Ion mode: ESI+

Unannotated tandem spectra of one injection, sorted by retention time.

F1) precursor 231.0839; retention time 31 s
strong (>30%): 231.0847
medium (5-30%): 97.9918 100.0783 109.0643 113.9664 133.0053 133.1006 136.9301 141.9419 142.0355 155.0693 167.0721 177.0525 184.0659 187.0319 188.0739 188.1167 194.0680 195.0653 212.2054 213.0588 213.1218

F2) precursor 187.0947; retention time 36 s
strong (>30%): 187.0940
medium (5-30%): 81.0322 102.0276 112.0362 116.0322 123.0463 126.0653 127.0747 127.0974 129.9530 135.9478 140.1104 141.0896 142.1246 145.0312 151.0732 153.0569 155.0757 156.0770 168.1133 169.0827 171.0618 171.1013 175.1202

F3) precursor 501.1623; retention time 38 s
strong (>30%): 501.1610
medium (5-30%): 87.0388 121.0951 123.0511 145.0216 169.0694 186.0810 189.1032 207.0701 209.1021 210.9156 221.0552 233.0666 243.0418 255.0392 259.0863 308.0426 311.0759 317.0585 317.0771 334.0464 340.0704 369.1046 386.1794 403.0988 411.0360 423.2497 499.1819

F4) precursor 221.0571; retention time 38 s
strong (>30%): 185.0854 221.0596
medium (5-30%): 83.0824 107.0258 111.0468 139.0396 164.0485 167.0689 170.9963 177.1094 180.0510 184.0776 185.1239 186.0891 187.1028 189.0131 195.1401 201.0608 203.0843
weak (<5%): 81.0716 128.9877 136.9354 151.0078 167.0999 187.0275 205.1176

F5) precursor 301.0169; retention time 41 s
strong (>30%): 186.0911 221.0590
medium (5-30%): 185.0846 204.0328 222.0623 223.0557 301.0172
weak (<5%): 299.1491

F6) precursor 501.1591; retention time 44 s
strong (>30%): 501.1583
medium (5-30%): 141.9629 173.0518 193.0109 220.0947 223.1252 225.0556 225.1109 232.0525 251.0778 255.1252 297.0659 299.0279 301.1500 303.1449 307.0817 317.0765 322.9950 324.9918 326.0902 348.1179 365.1371 380.1070 385.9852 436.1427 483.1103 499.1865 499.3538

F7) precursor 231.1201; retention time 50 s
strong (>30%): 231.1202
medium (5-30%): 114.0706 143.0075 146.0619 150.0808 153.0577 155.0790 166.0754 170.0350 173.0774 174.0644 185.0125 186.0373 186.0893 189.0820 197.0844 197.1097 212.9946 215.0888

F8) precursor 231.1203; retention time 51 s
strong (>30%): 231.1207
medium (5-30%): 81.0378 112.9886 124.0386 136.0429 143.1085 144.9590 154.0337 155.0703 158.0744 167.0641 167.0836 168.0777 179.0255 184.1320 188.0957 207.0247 209.0554 210.0169 213.0661
weak (<5%): 195.0872 212.0714 214.0311

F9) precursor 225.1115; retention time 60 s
strong (>30%): 225.1090
medium (5-30%): 93.0719 99.0418 105.0663 123.0814 133.0326 136.0763 137.0936 139.0427 150.0692 151.0425 151.0855 152.9502 154.9389 166.0980 169.0912 183.1006 193.0804 198.1114 209.0802 209.1283 209.1548
weak (<5%): 207.0376

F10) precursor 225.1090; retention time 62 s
strong (>30%): 225.1081
medium (5-30%): 118.0745 124.0791 138.0930 141.0899 152.0798 153.0811 164.0715 167.1019 183.0472 206.0495 207.0682 207.1663 208.1008 209.1479 210.1455 215.0127
weak (<5%): 177.0609

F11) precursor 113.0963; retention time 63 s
strong (>30%): 113.0930
medium (5-30%): 90.9449 95.0717

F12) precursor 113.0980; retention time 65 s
strong (>30%): 113.0956
medium (5-30%): 90.9473 100.9461

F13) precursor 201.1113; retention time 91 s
strong (>30%): 201.1079
medium (5-30%): 89.0836 112.9911 119.0841 126.0911 137.0977 155.1066 161.0215 165.0899 167.0624 183.1015 183.1396

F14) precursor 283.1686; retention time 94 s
strong (>30%): 89.0610 133.0857
medium (5-30%): 84.9573 88.0596 91.0647 125.1049 142.9997 149.0881 161.0123 170.1198 177.1147 179.0651 185.0801 186.0533 186.1327 191.0888 211.0990 212.0482 221.1180 221.1429 228.9432 230.0473 240.1589 255.0849 256.8971 263.0486 265.1424 277.0674

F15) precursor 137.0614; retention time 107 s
strong (>30%): 137.0609
medium (5-30%): 122.0285
weak (<5%): 113.9606

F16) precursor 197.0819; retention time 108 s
strong (>30%): 151.0378 197.0795
medium (5-30%): 95.0480 99.0469 109.0264 109.0650 110.0391 125.0585 129.9408 135.0789 137.0582 152.0464 153.0585 153.0875 155.0756 169.0631 179.0697 179.1096 181.0605 181.1273
weak (<5%): 139.0723

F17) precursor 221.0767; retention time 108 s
strong (>30%): 221.0796
medium (5-30%): 103.0749 107.0879 111.0252 119.0301 123.1172 136.1126 141.0917 145.0645 150.0437 165.0823 166.0572 177.0518 177.0845 178.0527 208.0474 218.0969
weak (<5%): 136.9271 145.0393 202.1156

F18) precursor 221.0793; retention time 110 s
strong (>30%): 221.0773
medium (5-30%): 84.0788 107.0864 147.1080 149.0581 168.1077
weak (<5%): 91.0550 145.0984 165.0969 186.0643 206.0387 214.0902

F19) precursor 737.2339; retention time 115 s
strong (>30%): 498.1475
medium (5-30%): 153.0544 183.0470 185.0789 195.0611 201.0050 261.1339 262.0598 268.0694 297.1335 299.1454 303.0386 303.0854 351.0568 385.0820 487.1276 497.1313 499.1200 499.1593 499.8572 500.1534 501.1600 503.1651 517.1355 532.1591 547.1265 719.1631 735.2916

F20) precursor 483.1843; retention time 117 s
strong (>30%): 185.0783 483.1844
medium (5-30%): 87.0424 115.0425 133.0500 155.0569 167.0700 183.0740 186.0844 194.0553 197.0688 209.0862 210.0866 223.1063 227.0938 239.0879 250.1339 251.0901 264.0943 268.1188 282.0985 283.1520 297.1345 300.1187 303.1081 311.1223 480.6851 481.2334

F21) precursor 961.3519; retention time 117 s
strong (>30%): 483.1831 501.1588
medium (5-30%): 184.0730 185.0813 209.0807 288.1522 296.1055 360.1430 365.0120 368.0757 389.0979 405.1610 414.9827 473.2528 481.6562 484.1675 488.1997 496.1915 497.2086 499.0270 502.1599 518.1284 532.0871 535.6574 539.1022 587.1083 717.1908 849.7458

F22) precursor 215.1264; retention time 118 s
strong (>30%): 215.1255
medium (5-30%): 86.0635 87.0443 121.0613 128.1100 139.0735 157.0711 163.0886 164.0807 169.0746 169.1035 179.1061 180.1001 192.8816 197.1193 198.1117 198.1505 199.0938 199.1537
weak (<5%): 142.0845

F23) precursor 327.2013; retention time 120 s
strong (>30%): 89.0608 133.0849 177.1105 327.2038
medium (5-30%): 107.0469 121.0654 131.0490 134.0891 134.1062 137.0939 149.0981 157.0644 169.0583 173.0527 178.1167 221.1380 233.0758 239.1465 259.0642 283.1596 284.2692 311.1153 325.1302 325.1686
weak (<5%): 131.0712 178.0489 211.1100 219.1236

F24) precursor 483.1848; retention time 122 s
strong (>30%): 483.1825
medium (5-30%): 153.0573 185.0800 186.0839 209.0782 210.0846 227.0901 228.0955 229.0931 241.1426 251.1250 252.1330 263.0889 267.1179 282.0950 299.1143 303.0897 481.1699 481.2218
weak (<5%): 97.0299 115.0402 149.0968 150.0944 155.0358 156.0362 196.0698 351.1544 352.1591

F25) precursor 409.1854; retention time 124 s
strong (>30%): 409.1847
medium (5-30%): 209.0818 210.0782 213.0630 233.0669 251.1019 303.0753 365.1519 391.1891 406.2158
weak (<5%): 107.0704 124.0389 181.1223 183.0376 189.0444 202.0221 219.0163 229.0900 241.1029 257.1071 259.0858 260.0630 277.1020 322.1266 325.0877 344.0547 360.0913 390.2026

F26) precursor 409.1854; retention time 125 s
strong (>30%): 409.1864
medium (5-30%): 391.1953
weak (<5%): 112.0877 156.0131 169.0004 183.0797 189.0419 195.1015 197.0796 209.0795 213.0274 223.1010 225.0424 232.0627 239.1183 243.0666 249.0699 305.0999 319.1131 326.0621 335.1477 356.1028 357.0957 363.0496 363.2381 392.2158 407.1541 407.1951

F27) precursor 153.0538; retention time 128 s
strong (>30%): 125.0601 153.0546
medium (5-30%): 93.0343 107.9507 129.0743 131.0353 140.0410
weak (<5%): 93.0682 95.0507 109.1024 110.0321 111.0248 124.9044 134.0986 145.0791 149.0432 151.0303

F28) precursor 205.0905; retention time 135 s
strong (>30%): 205.0914
medium (5-30%): 161.0647 183.0784 187.0917
weak (<5%): 81.0695 95.0847 97.0559 100.9915 103.0744 107.0865 113.0973 115.0064 123.0719 145.0988 152.0557 162.0748 164.0739 165.0682 165.0899 168.0710 175.0728

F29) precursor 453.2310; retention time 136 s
strong (>30%): 453.2316
medium (5-30%): 409.1819 435.2224 436.2222 451.2101
weak (<5%): 86.0598 87.0358 121.0592 141.0115 143.0839 169.0860 171.0456 178.0796 185.0546 199.0792 207.0483 209.0787 219.0579 265.1338 267.1163 267.1663 291.1134 313.0735 331.0966 394.0853 414.6566 427.1489 436.2761

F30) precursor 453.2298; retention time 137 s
strong (>30%): 435.2192 453.2310
medium (5-30%): 267.1566 409.1837 436.2233 437.2222 451.2142
weak (<5%): 120.0788 121.0868 125.0916 143.0541 146.9761 161.0512 176.0459 182.0828 191.0124 201.0613 209.1200 211.0866 221.1133 245.0932 262.0511 265.1382 267.0543 279.0988 305.1756 331.1228 378.6834

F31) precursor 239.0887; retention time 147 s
strong (>30%): 239.0859
medium (5-30%): 98.9692 101.0593 105.0699 114.9712 119.0910 121.1020 123.8890 125.0578 126.0498 145.0971 150.0648 151.0436 152.0779 161.1370 163.1045 165.0909 170.0401 171.0386 181.0826 182.0800 210.1514 220.1334 221.1143 223.1299 229.1082 229.1723 230.0852

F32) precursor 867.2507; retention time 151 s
strong (>30%): 156.0108 285.0202 287.0169
medium (5-30%): 249.1125 267.1251 286.0250 605.2235

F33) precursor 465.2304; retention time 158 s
strong (>30%): 465.2305
medium (5-30%): 407.2246
weak (<5%): 135.1156 165.1336 168.9753 169.0916 171.1368 183.0307 195.0633 216.9545 219.1185 223.0126 249.1202 281.1074 287.1187 292.1447 348.1603 361.0612 364.0942 403.1568 408.2190 417.1276 420.1404 421.0959 427.8881 463.2182 463.2554 463.6662

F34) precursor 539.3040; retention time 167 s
strong (>30%): 539.3029
medium (5-30%): 181.0486
weak (<5%): 137.0601 151.0334 177.0596 177.1093 180.0829 182.0535 189.0937 191.1118 197.0823 199.0577 219.1023 220.1009 267.1558 268.1585 288.1207 289.1082 291.1212 293.1392 301.1337 326.1209 343.1039 375.1419 512.1795 519.2066 537.1691 537.2870

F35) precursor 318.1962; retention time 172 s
strong (>30%): 89.0597 124.0803 133.0870 146.0956 155.0993 167.0318 177.1108 240.0819
medium (5-30%): 90.0579 99.0416 102.0677 111.0725 134.0891 137.0589 147.0365 151.0961 165.0186 191.0083 199.1270 220.1319 221.9999 265.1816 267.0891 283.0861 283.1561 288.0938 297.0999 309.1922

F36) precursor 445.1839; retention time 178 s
strong (>30%): 445.1826
weak (<5%): 87.0421 89.0592 125.0996 133.0844 147.0738 147.1178 161.0925 167.0762 195.1206 199.1292 204.1787 217.0830 226.0578 227.1181 239.0945 257.0652 281.1127 281.1355 311.1119 337.0566 348.8243 353.2230 369.2335 414.0649 417.1123 427.2244 429.2725

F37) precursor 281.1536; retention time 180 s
strong (>30%): 107.0480 133.0649 147.0815 187.1129 268.0943 281.1502
medium (5-30%): 98.9746 108.0518 119.0843 121.0663 122.0664 123.0379 131.0527 134.0693 145.0089 145.0673 148.0805 158.9907 159.0809 161.0934 169.0596 177.0064 180.9995 183.1184 189.0229 235.0522 249.0466 269.1047

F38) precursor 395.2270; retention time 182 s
strong (>30%): 89.0602 133.0852 144.0772 166.0901 177.1125 188.1021
medium (5-30%): 80.0538 124.0818 134.0886 155.1007 175.0951 178.1159 199.1248 210.1149 221.1376 232.1278 243.1553 265.1614 384.2357 393.1874 393.2179
weak (<5%): 102.0674 122.0665 135.1012 375.1943

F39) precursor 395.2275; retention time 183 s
strong (>30%): 89.0597 133.0869 144.0755 166.0904 177.1122 188.1044
medium (5-30%): 80.0523 90.0655 102.0681 124.0830 134.0886 145.0744 155.0956 177.0700 178.1154 199.1249 203.1384 210.1179 221.1417 232.1254 243.1545 262.1525 263.1504 309.1912 351.1978 393.1937
weak (<5%): 168.1145 265.1583

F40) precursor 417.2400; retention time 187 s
strong (>30%): 89.0603 133.0855 144.0771 166.0923 177.1134 188.1046
medium (5-30%): 87.0452 90.0637 102.0706 124.0784 155.1006 164.1036 167.0694 168.0685 175.0936 178.1165 181.0495 199.1260 210.1164 221.1391 232.1298 233.1315 243.1472 252.1639 254.1411 265.1652 401.1548 406.2493

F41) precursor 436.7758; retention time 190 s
strong (>30%): 89.0591 133.0868 177.1125
medium (5-30%): 87.0476 90.0664 144.0777 146.0953 155.0941 161.1010 166.0901 188.1043 199.1252 210.1161 221.1413 243.1508 251.1642 263.1268 265.1665 268.0543 347.1772 357.1007 399.1559 428.2608 428.7548 434.2517 435.1760 435.2274 435.2642

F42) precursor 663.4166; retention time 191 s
strong (>30%): 89.0607 133.0865 663.4131
medium (5-30%): 131.0721 134.0871 137.0608 147.0988 177.1129 219.1263 221.1376 235.1590 246.0903 267.1292 299.0862 325.1726 326.1057 327.0837 335.1729 337.1613 351.2157 367.2315 405.1470 421.1939 447.2029 455.2794 506.1737 661.2516 661.3146

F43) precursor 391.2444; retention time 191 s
strong (>30%): 89.0588 102.0677 124.0821 133.0859 155.1003 177.1122
medium (5-30%): 80.0538 87.0451 111.0717 134.0868 146.0938 164.1037 168.1087 189.0931 199.1269 221.1402 309.1988 363.1701 389.1891
weak (<5%): 83.0501 147.1015 195.1178 199.0579 265.1677 297.0095 318.1992 331.1474 389.6589

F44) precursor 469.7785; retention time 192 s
strong (>30%): 89.0599 133.0851 166.0909 177.1132 188.1026 210.1185 221.1375 232.1282 276.1574 461.2675 461.7723 467.2568
medium (5-30%): 87.0450 124.0810 144.0749 155.0981 167.0929 178.1197 233.0671 240.1110 243.1501 254.1448 265.1633 447.7328 450.2661 458.7869 462.2789 467.2274

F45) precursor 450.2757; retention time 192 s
strong (>30%): 89.0599 133.0866 177.1133
medium (5-30%): 80.0544 87.0457 102.0673 124.0816 134.0888 146.0937 155.0995 168.1074 199.1259 221.1392 243.1516 265.1664
weak (<5%): 175.0968 190.1210

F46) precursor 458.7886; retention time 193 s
strong (>30%): 89.0600 133.0867 144.0757 177.1137 221.1386 457.1454
medium (5-30%): 80.0545 87.0424 111.0751 117.0901 124.0827 131.0686 147.0436 155.1000 166.0908 175.0947 178.1123 188.0970 195.1275 199.1251 243.1544 265.1635 275.1040 309.1911 334.1103 450.2747 456.2360 457.2332

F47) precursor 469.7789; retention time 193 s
strong (>30%): 89.0591 133.0854 144.0759 166.0900 177.1136 188.1033 221.1383 232.1284 254.1405 450.7767 461.2645 467.2581
medium (5-30%): 87.0429 134.0902 199.1318 209.1201 210.1164 243.1499 265.1650 276.1545 298.1700 320.1876 417.7422 439.2416 450.2724 451.2818 461.7688 468.2644

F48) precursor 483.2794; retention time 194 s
strong (>30%): 89.0588 133.0883 144.0787 166.0906 177.1134 188.1024 221.1365
medium (5-30%): 80.0539 87.0442 102.0673 113.0612 124.0812 134.0891 155.0975 175.0892 199.1260 210.1193 232.1313 243.1529 254.1450 265.1609 276.1532 309.1949 419.2266 472.2918 472.7819 481.2355 481.2813

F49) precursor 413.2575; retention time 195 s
strong (>30%): 89.0604 124.0798 133.0865 155.0980 177.1151
medium (5-30%): 99.0425 102.0673 111.0733 134.0916 140.9865 190.1129 205.1678 210.0759 217.1219 221.1357 258.9521 289.1088 295.2266 308.1144 315.1331 321.1415 340.2170 353.2118 359.2554 367.1502 377.2618 411.1975 411.2591

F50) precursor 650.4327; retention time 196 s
strong (>30%): 89.0604 650.4300
medium (5-30%): 87.0438 133.0884 147.0999 153.1076 170.0746 177.1162 181.0479 193.0806 219.1179 221.1373 235.1503 275.1302 305.1283 321.1187 335.1804 353.2006 365.1866 367.1868 367.2377 381.2485 421.1428 595.3670 633.4124 634.3955 635.4088 648.4240

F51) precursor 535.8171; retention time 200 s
strong (>30%): 89.0586 133.0870 166.0912 177.1122 524.8286 527.3079 527.8065 535.8193
medium (5-30%): 87.0427 144.0770 188.1006 210.1159 211.1173 221.1371 230.1510 232.1294 243.1512 254.1430 261.1272 265.1601 276.1582 298.1716 320.1795 349.1695 461.2710 516.3126 525.3253 528.3153
